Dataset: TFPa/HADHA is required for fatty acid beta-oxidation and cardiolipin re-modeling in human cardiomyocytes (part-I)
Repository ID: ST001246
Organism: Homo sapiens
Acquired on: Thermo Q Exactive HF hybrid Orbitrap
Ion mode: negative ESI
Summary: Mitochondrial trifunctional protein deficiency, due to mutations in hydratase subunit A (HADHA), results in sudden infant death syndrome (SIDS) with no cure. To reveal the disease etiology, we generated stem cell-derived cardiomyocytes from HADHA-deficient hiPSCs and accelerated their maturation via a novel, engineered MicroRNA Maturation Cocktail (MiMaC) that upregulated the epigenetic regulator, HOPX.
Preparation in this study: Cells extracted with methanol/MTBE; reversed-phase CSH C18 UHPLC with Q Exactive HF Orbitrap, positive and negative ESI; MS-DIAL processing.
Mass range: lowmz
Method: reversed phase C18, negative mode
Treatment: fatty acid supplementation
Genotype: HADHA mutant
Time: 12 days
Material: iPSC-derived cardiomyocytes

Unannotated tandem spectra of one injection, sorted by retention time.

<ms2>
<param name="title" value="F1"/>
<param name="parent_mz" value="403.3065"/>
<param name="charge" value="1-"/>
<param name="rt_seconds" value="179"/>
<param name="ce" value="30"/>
<mz>403.3075 199.9677 122.9001 94.1166</mz>
<ab>100 73 73 62</ab>
</ms2>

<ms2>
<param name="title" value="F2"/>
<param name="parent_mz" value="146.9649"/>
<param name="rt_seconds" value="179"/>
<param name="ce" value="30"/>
<mz>139.2671 96.1408 111.7896</mz>
<ab>100 88 85</ab>
</ms2>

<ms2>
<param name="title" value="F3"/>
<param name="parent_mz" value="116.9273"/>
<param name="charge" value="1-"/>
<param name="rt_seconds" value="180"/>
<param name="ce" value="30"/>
<mz>116.9271 99.9245 90.0084</mz>
<ab>100 21 1</ab>
</ms2>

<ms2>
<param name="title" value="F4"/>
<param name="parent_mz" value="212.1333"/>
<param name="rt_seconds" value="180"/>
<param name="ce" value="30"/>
<mz>148.1122 146.0965 92.0493 141.0004 136.0427 156.0114 134.0269</mz>
<ab>100 44 29 27 23 21 6</ab>
</ms2>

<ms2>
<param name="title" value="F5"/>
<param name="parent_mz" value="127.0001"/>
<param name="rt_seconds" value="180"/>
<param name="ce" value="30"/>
<mz>90.0106</mz>
<ab>100</ab>
</ms2>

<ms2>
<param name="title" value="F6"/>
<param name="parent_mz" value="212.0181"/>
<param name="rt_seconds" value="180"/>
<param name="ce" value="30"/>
<mz>148.1121 146.0964 92.0493 141.0004 136.0426 156.0116</mz>
<ab>100 46 30 29 23 19</ab>
</ms2>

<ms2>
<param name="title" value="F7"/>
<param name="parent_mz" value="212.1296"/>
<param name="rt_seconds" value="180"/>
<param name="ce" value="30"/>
<mz>148.1122 146.0965 141.0005 92.0493 136.0427 156.0115</mz>
<ab>100 43 32 25 20 19</ab>
</ms2>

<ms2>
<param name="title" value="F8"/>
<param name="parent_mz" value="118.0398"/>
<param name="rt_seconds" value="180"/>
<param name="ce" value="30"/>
<mz>118.0398 91.0288 100.9246</mz>
<ab>100 37 13</ab>
</ms2>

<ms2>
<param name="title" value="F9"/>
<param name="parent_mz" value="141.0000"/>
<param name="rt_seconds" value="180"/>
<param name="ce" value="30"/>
<mz>74.0192 129.7140 100.6694</mz>
<ab>100 93 82</ab>
</ms2>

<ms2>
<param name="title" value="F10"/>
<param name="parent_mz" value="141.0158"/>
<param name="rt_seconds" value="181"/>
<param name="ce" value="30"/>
<mz>141.0195 129.2988</mz>
<ab>100 43</ab>
</ms2>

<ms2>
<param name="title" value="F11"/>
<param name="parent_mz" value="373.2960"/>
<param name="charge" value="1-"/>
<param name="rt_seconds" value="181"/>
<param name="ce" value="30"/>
<mz>331.2677 219.1693 127.0008 134.1234 73.8976</mz>
<ab>100 19 12 9 9</ab>
</ms2>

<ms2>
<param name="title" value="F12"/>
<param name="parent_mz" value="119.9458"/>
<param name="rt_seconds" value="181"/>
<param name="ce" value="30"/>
<mz>81.3244 88.5170 98.4995 81.1351</mz>
<ab>100 99 95 85</ab>
</ms2>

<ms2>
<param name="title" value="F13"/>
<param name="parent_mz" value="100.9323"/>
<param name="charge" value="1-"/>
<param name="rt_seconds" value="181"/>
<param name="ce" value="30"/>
<mz>100.9324 70.9130</mz>
<ab>100 1</ab>
</ms2>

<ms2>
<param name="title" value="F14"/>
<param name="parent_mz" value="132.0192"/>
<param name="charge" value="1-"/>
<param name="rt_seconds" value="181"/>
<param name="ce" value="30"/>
<mz>77.0132 91.0289 109.0220</mz>
<ab>100 84 37</ab>
</ms2>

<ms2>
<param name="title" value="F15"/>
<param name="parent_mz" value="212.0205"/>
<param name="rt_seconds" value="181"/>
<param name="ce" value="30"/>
<mz>148.1121 146.0965 141.0004 92.0493 156.0114 136.0425 134.0266</mz>
<ab>100 44 33 27 21 21 7</ab>
</ms2>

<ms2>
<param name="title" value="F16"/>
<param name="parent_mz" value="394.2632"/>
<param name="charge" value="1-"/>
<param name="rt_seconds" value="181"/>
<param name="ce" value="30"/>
<mz>220.7064 72.7434</mz>
<ab>100 67</ab>
</ms2>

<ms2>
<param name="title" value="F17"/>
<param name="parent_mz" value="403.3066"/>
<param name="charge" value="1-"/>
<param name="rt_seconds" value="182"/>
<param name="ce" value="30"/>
<mz>403.3065 116.9714 110.0702 273.1721</mz>
<ab>100 24 18 16</ab>
</ms2>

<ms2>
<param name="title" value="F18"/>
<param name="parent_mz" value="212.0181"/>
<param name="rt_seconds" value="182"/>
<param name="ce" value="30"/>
<mz>148.1122 146.0965 141.0005 92.0494 136.0426 156.0114</mz>
<ab>100 46 30 26 21 19</ab>
</ms2>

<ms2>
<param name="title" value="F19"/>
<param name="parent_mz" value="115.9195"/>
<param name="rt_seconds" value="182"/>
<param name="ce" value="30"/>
<mz>115.9194 89.0133 99.9244 95.0243 94.0362 76.0207</mz>
<ab>100 75 30 8 8 7</ab>
</ms2>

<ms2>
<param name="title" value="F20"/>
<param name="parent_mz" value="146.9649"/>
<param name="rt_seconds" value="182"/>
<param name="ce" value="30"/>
<mz>109.8881</mz>
<ab>100</ab>
</ms2>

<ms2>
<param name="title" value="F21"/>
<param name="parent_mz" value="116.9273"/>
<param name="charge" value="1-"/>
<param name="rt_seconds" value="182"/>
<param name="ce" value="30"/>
<mz>116.9271 99.9247 90.0082 83.0302</mz>
<ab>100 23 3 1</ab>
</ms2>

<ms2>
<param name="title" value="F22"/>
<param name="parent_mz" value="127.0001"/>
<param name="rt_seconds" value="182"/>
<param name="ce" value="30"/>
<mz>79.9658 120.2570 70.9540</mz>
<ab>100 92 91</ab>
</ms2>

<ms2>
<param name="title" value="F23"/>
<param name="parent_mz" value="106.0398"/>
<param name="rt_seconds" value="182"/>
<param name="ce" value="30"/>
<mz>106.0399 82.9125 86.7492</mz>
<ab>100 2 2</ab>
</ms2>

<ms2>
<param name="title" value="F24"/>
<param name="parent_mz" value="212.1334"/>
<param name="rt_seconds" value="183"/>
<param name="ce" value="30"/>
<mz>148.1122 146.0965 141.0004 92.0493 136.0426 156.0115</mz>
<ab>100 39 31 30 21 20</ab>
</ms2>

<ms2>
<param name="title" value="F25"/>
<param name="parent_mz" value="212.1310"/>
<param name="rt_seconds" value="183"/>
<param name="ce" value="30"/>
<mz>148.1122 146.0964 92.0493 141.0004 156.0113 136.0427 134.0272</mz>
<ab>100 51 31 30 20 19 6</ab>
</ms2>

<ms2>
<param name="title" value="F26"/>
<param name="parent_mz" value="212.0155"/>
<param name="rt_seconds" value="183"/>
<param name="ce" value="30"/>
<mz>148.1121 146.0965 141.0004 92.0492 156.0116 136.0427 212.0123</mz>
<ab>100 44 29 29 22 20 8</ab>
</ms2>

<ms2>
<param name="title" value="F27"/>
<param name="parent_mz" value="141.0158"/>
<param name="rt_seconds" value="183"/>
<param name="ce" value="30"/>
<mz>141.0197 114.0088 71.2402 110.7262</mz>
<ab>100 30 27 23</ab>
</ms2>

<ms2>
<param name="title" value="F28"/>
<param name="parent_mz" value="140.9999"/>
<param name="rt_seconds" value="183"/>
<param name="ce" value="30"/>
<mz>112.2670 75.7833 72.6245 71.6053</mz>
<ab>100 100 97 92</ab>
</ms2>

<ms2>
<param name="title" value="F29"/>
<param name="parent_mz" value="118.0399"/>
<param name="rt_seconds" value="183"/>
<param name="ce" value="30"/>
<mz>118.0398 91.0289 100.9247 81.0842</mz>
<ab>100 78 49 9</ab>
</ms2>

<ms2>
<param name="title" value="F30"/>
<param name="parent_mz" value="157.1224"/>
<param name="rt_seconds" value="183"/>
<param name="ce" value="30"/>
<mz>113.9251 157.1225 98.9379 130.0399 114.9327 116.0239 89.0132</mz>
<ab>100 92 30 7 6 3 2</ab>
</ms2>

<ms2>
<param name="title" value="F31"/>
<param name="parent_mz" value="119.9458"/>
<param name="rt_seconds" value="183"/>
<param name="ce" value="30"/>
<mz>77.5960 73.7064 108.2296</mz>
<ab>100 96 89</ab>
</ms2>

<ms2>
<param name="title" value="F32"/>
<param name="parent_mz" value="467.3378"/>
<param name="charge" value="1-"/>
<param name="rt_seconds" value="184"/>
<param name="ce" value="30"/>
<mz>217.5004 346.9657 390.5883 138.8431</mz>
<ab>100 43 41 36</ab>
</ms2>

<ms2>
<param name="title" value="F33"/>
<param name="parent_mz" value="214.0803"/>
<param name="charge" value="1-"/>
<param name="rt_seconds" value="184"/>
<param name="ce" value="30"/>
<mz>148.1124 146.0965 92.0492 142.9958 138.0383 158.0070 150.1194</mz>
<ab>100 46 31 27 21 19 10</ab>
</ms2>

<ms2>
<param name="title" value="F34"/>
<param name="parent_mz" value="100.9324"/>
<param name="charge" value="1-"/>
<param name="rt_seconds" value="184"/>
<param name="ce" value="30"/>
<mz>100.9323 99.9246</mz>
<ab>100 79</ab>
</ms2>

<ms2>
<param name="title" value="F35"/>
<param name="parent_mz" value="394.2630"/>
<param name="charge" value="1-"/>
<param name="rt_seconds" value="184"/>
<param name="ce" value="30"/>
<mz>218.4373 111.0261 86.3015 199.5756 100.7566 294.0759 102.6876</mz>
<ab>100 48 45 45 44 43 41</ab>
</ms2>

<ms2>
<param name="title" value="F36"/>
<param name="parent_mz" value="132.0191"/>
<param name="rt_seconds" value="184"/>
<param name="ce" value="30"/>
<mz>91.0290 77.0130 109.0005</mz>
<ab>100 58 27</ab>
</ms2>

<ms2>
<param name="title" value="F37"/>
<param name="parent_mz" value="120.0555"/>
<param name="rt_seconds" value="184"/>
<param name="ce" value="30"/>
<mz>120.0554 79.0289 84.1552 72.7223 84.6395</mz>
<ab>100 7 6 5 5</ab>
</ms2>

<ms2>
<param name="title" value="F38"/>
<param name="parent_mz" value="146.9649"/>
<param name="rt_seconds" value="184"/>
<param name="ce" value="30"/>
<mz>115.0163 144.1444 107.0309 128.0565 113.9856 74.0097 125.1036 119.0818 96.1254 82.0675</mz>
<ab>100 85 85 82 82 81 81 80 78 77</ab>
</ms2>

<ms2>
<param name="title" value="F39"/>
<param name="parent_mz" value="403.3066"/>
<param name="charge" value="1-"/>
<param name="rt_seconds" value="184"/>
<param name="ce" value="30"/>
<mz>403.3104 304.2301 202.1751 195.0703 228.7822</mz>
<ab>100 15 12 11 10</ab>
</ms2>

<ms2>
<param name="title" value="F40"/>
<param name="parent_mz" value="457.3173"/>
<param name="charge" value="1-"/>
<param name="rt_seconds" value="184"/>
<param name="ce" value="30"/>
<mz>219.4562 86.8309 294.9395 248.4690 80.1773 172.6767</mz>
<ab>100 52 50 50 45 45</ab>
</ms2>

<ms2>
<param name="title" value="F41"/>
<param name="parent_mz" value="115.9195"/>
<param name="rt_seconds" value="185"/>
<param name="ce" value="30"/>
<mz>115.9197 89.0132 99.9246</mz>
<ab>100 51 16</ab>
</ms2>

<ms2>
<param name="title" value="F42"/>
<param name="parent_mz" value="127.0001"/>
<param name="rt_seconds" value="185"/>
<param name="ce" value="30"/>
<mz>81.1818 108.7782 118.8420 94.6577</mz>
<ab>100 99 89 85</ab>
</ms2>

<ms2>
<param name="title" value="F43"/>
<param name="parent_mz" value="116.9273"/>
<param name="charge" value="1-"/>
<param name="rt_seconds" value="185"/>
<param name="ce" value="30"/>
<mz>116.9271 99.9246 90.0084</mz>
<ab>100 23 2</ab>
</ms2>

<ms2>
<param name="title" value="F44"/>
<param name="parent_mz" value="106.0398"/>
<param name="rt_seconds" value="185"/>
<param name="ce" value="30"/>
<mz>106.0399 73.9124 90.0084</mz>
<ab>100 3 3</ab>
</ms2>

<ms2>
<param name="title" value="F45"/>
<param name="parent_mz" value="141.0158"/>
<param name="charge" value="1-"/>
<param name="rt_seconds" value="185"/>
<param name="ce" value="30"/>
<mz>79.4072 77.2160 93.1604</mz>
<ab>100 93 92</ab>
</ms2>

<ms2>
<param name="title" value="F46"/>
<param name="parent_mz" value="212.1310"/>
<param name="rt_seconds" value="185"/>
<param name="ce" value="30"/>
<mz>148.1122 146.0964 92.0494 141.0006 136.0426 156.0114 134.0267</mz>
<ab>100 45 30 28 22 21 6</ab>
</ms2>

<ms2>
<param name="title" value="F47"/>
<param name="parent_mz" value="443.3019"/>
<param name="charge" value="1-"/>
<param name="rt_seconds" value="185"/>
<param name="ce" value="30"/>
<mz>83.9247 355.8793 350.1819 386.0282</mz>
<ab>100 97 92 90</ab>
</ms2>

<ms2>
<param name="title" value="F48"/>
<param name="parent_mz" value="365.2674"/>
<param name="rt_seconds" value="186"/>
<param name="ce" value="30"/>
<mz>283.2642 365.2671 123.9976</mz>
<ab>100 22 3</ab>
</ms2>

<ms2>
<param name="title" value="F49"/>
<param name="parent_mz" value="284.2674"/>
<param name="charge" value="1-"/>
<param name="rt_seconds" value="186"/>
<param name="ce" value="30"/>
<mz>284.2676 71.0649 214.8158 71.0699</mz>
<ab>100 1 1 1</ab>
</ms2>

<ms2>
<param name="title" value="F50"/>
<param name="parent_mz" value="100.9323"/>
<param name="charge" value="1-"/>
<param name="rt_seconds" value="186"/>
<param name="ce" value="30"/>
<mz>100.9323 99.9246</mz>
<ab>100 77</ab>
</ms2>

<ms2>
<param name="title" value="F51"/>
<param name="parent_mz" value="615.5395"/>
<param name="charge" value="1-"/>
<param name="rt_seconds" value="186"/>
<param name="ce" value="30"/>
<mz>283.2642</mz>
<ab>100</ab>
</ms2>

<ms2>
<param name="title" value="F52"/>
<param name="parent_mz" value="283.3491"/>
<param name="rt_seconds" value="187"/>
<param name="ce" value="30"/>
<mz>283.2642 283.3387 283.3234 283.1691</mz>
<ab>100 1 1 1</ab>
</ms2>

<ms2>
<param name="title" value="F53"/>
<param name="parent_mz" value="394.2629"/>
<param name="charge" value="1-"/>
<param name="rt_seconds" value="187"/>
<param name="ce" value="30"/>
<mz>215.6363 88.0026 303.3025 230.3439 71.5652 179.0930 255.4277 133.3800</mz>
<ab>100 31 29 27 26 24 22 22</ab>
</ms2>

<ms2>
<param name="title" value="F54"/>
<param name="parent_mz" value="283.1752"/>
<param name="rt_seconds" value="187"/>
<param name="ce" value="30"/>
<mz>283.2643 283.3390 283.3234 283.1670</mz>
<ab>100 1 1 1</ab>
</ms2>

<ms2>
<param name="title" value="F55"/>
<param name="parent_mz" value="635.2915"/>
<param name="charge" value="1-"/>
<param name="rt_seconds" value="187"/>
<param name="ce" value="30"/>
<mz>635.2917 367.1680 78.9577 158.8175 158.8341 267.1162</mz>
<ab>100 9 5 1 1 1</ab>
</ms2>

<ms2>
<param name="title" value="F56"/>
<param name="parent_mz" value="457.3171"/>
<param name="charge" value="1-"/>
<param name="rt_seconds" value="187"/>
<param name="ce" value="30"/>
<mz>327.2464 304.2429 347.3508 268.1174</mz>
<ab>100 100 99 86</ab>
</ms2>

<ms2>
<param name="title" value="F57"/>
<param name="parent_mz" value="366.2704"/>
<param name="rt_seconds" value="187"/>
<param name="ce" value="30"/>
<mz>284.2678 366.2704 283.2645</mz>
<ab>100 27 11</ab>
</ms2>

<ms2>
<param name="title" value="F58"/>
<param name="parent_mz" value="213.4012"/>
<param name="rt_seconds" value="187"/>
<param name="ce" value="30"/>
<mz>149.1157 147.1000 148.1123 142.0042 92.0494 93.0525 136.0428 137.0461 141.0006 146.0970</mz>
<ab>100 50 27 20 19 19 12 12 11 11</ab>
</ms2>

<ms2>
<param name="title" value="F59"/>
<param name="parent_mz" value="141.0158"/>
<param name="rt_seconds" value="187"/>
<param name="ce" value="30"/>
<mz>141.0194 98.9542 108.7888</mz>
<ab>100 97 58</ab>
</ms2>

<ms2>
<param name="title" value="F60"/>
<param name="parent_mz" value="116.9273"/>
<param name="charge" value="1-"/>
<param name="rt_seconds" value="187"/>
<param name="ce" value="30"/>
<mz>116.9272 99.9245 90.0085</mz>
<ab>100 23 1</ab>
</ms2>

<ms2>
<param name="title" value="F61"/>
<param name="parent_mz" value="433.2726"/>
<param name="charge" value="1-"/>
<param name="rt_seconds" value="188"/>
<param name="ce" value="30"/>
<mz>283.2640 351.2523 127.0002 220.1452</mz>
<ab>100 34 25 25</ab>
</ms2>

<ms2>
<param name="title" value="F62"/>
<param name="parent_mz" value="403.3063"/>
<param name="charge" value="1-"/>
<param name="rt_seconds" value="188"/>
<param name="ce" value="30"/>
<mz>284.2673 183.1378 283.2632 331.2666 304.2461 96.9681 125.9791 213.1730 171.0372</mz>
<ab>100 61 32 31 24 18 18 17 14</ab>
</ms2>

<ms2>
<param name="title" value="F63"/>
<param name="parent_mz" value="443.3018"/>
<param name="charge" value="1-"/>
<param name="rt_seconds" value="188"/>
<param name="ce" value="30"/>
<mz>160.0461 135.8757 261.7356 76.8825</mz>
<ab>100 95 93 87</ab>
</ms2>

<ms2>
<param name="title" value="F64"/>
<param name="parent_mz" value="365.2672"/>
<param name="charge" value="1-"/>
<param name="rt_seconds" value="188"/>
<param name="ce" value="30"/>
<mz>283.2643 365.2671</mz>
<ab>100 27</ab>
</ms2>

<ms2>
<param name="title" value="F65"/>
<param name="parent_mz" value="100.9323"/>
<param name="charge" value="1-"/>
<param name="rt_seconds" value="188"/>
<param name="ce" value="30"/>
<mz>100.9324 99.9246</mz>
<ab>100 71</ab>
</ms2>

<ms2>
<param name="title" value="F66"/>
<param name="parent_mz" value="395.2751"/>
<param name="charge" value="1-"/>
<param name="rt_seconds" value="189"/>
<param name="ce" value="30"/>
<mz>213.9937 213.9679 264.9236 376.0642</mz>
<ab>100 96 21 20</ab>
</ms2>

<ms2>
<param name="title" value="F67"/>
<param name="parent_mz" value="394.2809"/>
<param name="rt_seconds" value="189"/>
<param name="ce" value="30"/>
<mz>132.2478 85.9897 155.5140 229.3224</mz>
<ab>100 97 96 88</ab>
</ms2>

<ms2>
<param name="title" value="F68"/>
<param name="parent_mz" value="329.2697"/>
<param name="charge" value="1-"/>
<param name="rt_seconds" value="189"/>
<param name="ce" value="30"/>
<mz>283.2639 246.9812 141.0156 204.9702 246.8981 304.2505 141.0528 247.0176 188.9384 81.9313</mz>
<ab>100 45 36 26 12 10 9 9 7 5</ab>
</ms2>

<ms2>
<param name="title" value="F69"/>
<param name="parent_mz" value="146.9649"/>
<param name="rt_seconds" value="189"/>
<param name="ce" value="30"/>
<mz>87.5362 76.8262</mz>
<ab>100 88</ab>
</ms2>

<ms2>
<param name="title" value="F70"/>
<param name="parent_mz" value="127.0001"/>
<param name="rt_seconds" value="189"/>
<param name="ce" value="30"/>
<mz>91.3350</mz>
<ab>100</ab>
</ms2>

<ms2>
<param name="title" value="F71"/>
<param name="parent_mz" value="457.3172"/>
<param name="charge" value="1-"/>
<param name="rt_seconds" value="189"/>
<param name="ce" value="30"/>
<mz>116.9269 115.9186 219.4454 70.4308 144.6067 161.6121 219.4253 89.2839 73.6540 135.5814</mz>
<ab>100 99 87 74 67 67 67 63 62 61</ab>
</ms2>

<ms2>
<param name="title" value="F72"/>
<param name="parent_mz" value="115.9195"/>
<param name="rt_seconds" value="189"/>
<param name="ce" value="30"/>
<mz>115.9197 89.0134 99.9243</mz>
<ab>100 56 30</ab>
</ms2>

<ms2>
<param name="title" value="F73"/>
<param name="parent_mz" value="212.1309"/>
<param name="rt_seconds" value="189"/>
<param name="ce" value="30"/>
<mz>148.1121 146.0964 141.0004 92.0492 156.0112 136.0427 134.0271</mz>
<ab>100 42 33 27 23 21 6</ab>
</ms2>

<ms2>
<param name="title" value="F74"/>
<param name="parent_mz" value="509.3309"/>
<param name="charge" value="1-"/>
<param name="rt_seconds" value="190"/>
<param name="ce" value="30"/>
<mz>509.3311 79.9560 243.0333 163.0757 80.9638</mz>
<ab>100 43 8 5 3</ab>
</ms2>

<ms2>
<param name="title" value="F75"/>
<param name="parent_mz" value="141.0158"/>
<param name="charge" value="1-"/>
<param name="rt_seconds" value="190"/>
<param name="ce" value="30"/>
<mz>141.0197 112.6016 99.2797 107.5656 138.8112 84.7645 120.4705 130.7430</mz>
<ab>100 22 22 21 21 20 20 19</ab>
</ms2>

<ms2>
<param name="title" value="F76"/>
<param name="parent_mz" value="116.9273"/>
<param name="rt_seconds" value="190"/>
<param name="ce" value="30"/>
<mz>116.9271 99.9246 90.0085</mz>
<ab>100 21 1</ab>
</ms2>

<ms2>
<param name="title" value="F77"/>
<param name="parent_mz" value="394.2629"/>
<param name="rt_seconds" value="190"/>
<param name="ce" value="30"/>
<mz>220.6846 286.7915 175.5506 129.6555 160.2906 75.4136 155.2457</mz>
<ab>100 84 82 76 76 73 68</ab>
</ms2>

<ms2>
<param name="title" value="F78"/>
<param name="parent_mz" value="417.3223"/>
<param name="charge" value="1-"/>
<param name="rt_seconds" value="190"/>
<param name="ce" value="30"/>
<mz>220.1945 403.5791 391.3942 118.9003</mz>
<ab>100 64 58 52</ab>
</ms2>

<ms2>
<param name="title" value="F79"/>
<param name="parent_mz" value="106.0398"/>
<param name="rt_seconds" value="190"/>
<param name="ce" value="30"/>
<mz>106.0399 81.0550 81.3376</mz>
<ab>100 3 3</ab>
</ms2>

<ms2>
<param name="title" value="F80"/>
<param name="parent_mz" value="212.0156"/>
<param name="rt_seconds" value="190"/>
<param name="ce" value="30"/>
<mz>148.1122 146.0966 92.0493 141.0004 136.0428 156.0117</mz>
<ab>100 43 31 29 22 20</ab>
</ms2>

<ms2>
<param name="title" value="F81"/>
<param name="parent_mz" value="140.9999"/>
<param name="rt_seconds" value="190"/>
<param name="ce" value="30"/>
<mz>96.8076 79.0572 90.7641</mz>
<ab>100 93 91</ab>
</ms2>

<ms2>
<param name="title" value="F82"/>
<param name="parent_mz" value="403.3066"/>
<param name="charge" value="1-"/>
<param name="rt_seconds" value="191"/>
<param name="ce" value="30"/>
<mz>220.1345 116.9714 98.9504 73.9256</mz>
<ab>100 99 50 49</ab>
</ms2>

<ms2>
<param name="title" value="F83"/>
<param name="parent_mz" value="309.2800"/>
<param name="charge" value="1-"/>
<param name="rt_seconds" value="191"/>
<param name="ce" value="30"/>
<mz>309.2800 309.3635 309.1728 309.1941</mz>
<ab>100 1 1 1</ab>
</ms2>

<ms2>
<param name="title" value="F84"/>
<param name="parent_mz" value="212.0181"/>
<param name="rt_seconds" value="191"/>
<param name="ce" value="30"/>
<mz>148.1122 146.0966 92.0493 141.0005 136.0428 156.0116 212.0144</mz>
<ab>100 52 29 28 23 22 7</ab>
</ms2>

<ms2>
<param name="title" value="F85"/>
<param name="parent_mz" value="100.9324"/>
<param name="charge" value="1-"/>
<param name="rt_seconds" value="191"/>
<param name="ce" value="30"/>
<mz>100.9324 99.9246 100.9668</mz>
<ab>100 73 2</ab>
</ms2>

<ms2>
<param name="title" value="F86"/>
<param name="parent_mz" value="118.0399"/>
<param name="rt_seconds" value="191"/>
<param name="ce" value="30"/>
<mz>118.0399 91.0290 100.9246</mz>
<ab>100 50 16</ab>
</ms2>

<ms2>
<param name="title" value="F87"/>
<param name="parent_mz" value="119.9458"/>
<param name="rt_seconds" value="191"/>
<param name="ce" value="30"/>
<mz>88.8703 100.1158</mz>
<ab>100 92</ab>
</ms2>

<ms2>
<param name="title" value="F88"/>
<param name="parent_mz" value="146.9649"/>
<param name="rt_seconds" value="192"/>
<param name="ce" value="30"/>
<mz>94.5647 100.9363 76.4515 79.3579</mz>
<ab>100 95 90 85</ab>
</ms2>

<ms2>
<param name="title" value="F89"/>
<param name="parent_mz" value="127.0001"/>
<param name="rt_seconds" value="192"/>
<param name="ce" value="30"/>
<mz>80.6502 94.7193</mz>
<ab>100 94</ab>
</ms2>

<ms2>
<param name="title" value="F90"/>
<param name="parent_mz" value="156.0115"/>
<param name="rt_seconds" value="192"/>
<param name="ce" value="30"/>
<mz>156.0116 92.0493 129.0443 79.9796 78.9720 98.0235</mz>
<ab>100 42 2 2 2 1</ab>
</ms2>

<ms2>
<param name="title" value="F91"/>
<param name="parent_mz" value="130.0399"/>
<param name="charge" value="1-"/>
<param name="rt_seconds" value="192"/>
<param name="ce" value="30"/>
<mz>130.0400 89.0131 109.5444 73.0288</mz>
<ab>100 39 9 8</ab>
</ms2>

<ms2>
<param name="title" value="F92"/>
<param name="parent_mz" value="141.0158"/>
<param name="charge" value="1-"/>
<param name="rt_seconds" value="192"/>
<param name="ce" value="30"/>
<mz>141.0193 114.0081 84.0382</mz>
<ab>100 34 21</ab>
</ms2>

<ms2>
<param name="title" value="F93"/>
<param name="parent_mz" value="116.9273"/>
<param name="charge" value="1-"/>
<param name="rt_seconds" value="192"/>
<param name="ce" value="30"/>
<mz>116.9271 99.9246 90.0084 76.0185</mz>
<ab>100 22 1 1</ab>
</ms2>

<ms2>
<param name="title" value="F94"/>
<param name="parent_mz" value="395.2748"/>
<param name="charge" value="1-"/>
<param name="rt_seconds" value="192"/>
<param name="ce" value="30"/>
<mz>213.9737 386.9870 222.9488 353.7455 72.9919 119.0583 280.9171</mz>
<ab>100 17 16 16 14 13 13</ab>
</ms2>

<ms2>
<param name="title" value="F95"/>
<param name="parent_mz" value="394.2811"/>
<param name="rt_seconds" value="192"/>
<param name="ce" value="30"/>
<mz>107.6106 85.0244 107.1808 120.0658</mz>
<ab>100 86 82 72</ab>
</ms2>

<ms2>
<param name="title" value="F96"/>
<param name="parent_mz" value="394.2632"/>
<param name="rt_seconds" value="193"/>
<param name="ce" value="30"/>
<mz>214.0049 213.9802 114.8751 390.1917 304.2521 116.9948 118.9627 101.0866 104.0200 112.1065</mz>
<ab>100 61 22 20 20 20 19 19 19 19</ab>
</ms2>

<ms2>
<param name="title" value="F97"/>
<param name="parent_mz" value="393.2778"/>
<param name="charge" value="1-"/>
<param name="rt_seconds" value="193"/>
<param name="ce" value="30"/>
<mz>304.2414 143.9754 73.0333 74.9790</mz>
<ab>100 90 86 81</ab>
</ms2>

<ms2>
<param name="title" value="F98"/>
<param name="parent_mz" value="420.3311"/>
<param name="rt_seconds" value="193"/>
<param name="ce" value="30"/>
<mz>220.7004 291.8783 91.7173 72.1129</mz>
<ab>100 64 57 42</ab>
</ms2>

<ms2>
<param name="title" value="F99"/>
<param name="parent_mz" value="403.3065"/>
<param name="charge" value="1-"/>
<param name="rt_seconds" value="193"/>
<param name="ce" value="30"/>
<mz>220.1616 220.1393 179.0793 295.8214 121.0882</mz>
<ab>100 54 47 47 46</ab>
</ms2>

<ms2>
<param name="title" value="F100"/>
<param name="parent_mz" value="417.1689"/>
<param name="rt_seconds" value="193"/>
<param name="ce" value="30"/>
<mz>213.7480 304.2260 72.0946 276.0815 118.1054 78.9518 226.0280</mz>
<ab>100 14 13 11 11 10 10</ab>
</ms2>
